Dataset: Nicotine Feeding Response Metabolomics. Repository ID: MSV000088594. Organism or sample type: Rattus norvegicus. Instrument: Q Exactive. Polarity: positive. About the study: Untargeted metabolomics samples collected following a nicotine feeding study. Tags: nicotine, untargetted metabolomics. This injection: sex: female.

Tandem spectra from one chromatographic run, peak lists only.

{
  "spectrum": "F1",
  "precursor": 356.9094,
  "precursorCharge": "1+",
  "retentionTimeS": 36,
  "ms2": {"90.9767": 100,"106.9508": 4,"220.9348": 67,"288.9221": 30}
}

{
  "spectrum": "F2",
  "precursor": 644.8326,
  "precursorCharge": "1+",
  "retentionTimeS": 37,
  "ms2": {"80.9482": 8,"96.9219": 36,"98.9189": 14,"112.8959": 100,"114.8933": 38,"149.9930": 9,"150.0140": 11,"164.0299": 12,"165.9880": 11,"180.0037": 13,"191.0408": 24,"207.0146": 33,"220.0670": 6,"222.9885": 6}
}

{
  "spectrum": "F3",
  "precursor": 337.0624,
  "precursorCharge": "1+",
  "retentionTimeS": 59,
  "ms2": {"86.0966": 3,"132.0036": 4,"176.0661": 8,"203.0772": 3,"204.0247": 9,"231.0558": 8,"271.0505": 3,"279.0566": 3,"289.0615": 26,"317.0563": 100,"318.0603": 10,"337.0624": 29}
}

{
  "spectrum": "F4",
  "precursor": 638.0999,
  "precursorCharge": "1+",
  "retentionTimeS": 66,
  "ms2": {"132.0659": 37,"160.0606": 100,"161.0639": 7,"293.0981": 57,"294.1018": 7,"347.0172": 3}
}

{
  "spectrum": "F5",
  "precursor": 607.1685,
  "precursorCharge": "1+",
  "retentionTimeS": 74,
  "ms2": {"132.0659": 7,"160.0606": 25,"289.0893": 4,"293.0985": 18,"315.0668": 61,"315.0805": 100,"316.0673": 19,"316.0850": 15,"317.0645": 4,"328.1753": 3,"577.2558": 3}
}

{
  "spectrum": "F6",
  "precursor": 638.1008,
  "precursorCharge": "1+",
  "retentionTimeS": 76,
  "ms2": {"114.0552": 3,"132.0659": 38,"160.0606": 100,"161.0640": 6,"247.0930": 3,"293.0982": 64,"294.1016": 10}
}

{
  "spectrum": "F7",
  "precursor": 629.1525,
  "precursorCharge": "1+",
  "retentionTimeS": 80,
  "ms2": {"132.0659": 11,"160.0606": 35,"161.0639": 3,"175.0462": 3,"203.0775": 4,"204.0247": 5,"279.0566": 4,"293.0981": 24,"312.9002": 3,"315.0799": 24,"337.0626": 100,"337.0830": 4,"338.0648": 9}
}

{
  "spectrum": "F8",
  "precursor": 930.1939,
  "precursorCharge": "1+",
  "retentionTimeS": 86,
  "ms2": {"132.0660": 20,"160.0606": 81,"161.0638": 6,"293.0981": 100,"294.1017": 12}
}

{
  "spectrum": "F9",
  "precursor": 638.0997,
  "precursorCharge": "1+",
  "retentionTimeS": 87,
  "ms2": {"132.0659": 36,"160.0606": 100,"161.0638": 6,"247.0928": 4,"293.0981": 57,"294.1013": 6}
}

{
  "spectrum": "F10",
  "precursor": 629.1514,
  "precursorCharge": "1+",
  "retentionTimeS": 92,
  "ms2": {"132.0660": 12,"160.0607": 27,"204.0249": 6,"233.0500": 3,"279.0572": 6,"293.0979": 13,"315.0798": 25,"337.0626": 100,"338.0664": 16}
}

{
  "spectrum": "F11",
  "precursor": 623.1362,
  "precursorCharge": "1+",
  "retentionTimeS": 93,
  "ms2": {"199.0761": 3,"225.0552": 16,"243.0651": 16,"269.0449": 9,"287.0551": 40,"288.0591": 5,"305.0660": 11,"331.0450": 100,"332.0490": 13,"349.0544": 6,"350.0610": 3,"393.8714": 3,"496.2980": 3,"523.6086": 3}
}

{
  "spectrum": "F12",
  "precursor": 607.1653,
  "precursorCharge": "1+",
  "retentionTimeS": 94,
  "ms2": {"132.0659": 5,"160.0607": 22,"182.0432": 4,"229.0674": 3,"257.0739": 4,"271.0780": 4,"293.0984": 15,"315.0669": 37,"315.0805": 100,"316.0677": 12,"316.0845": 12}
}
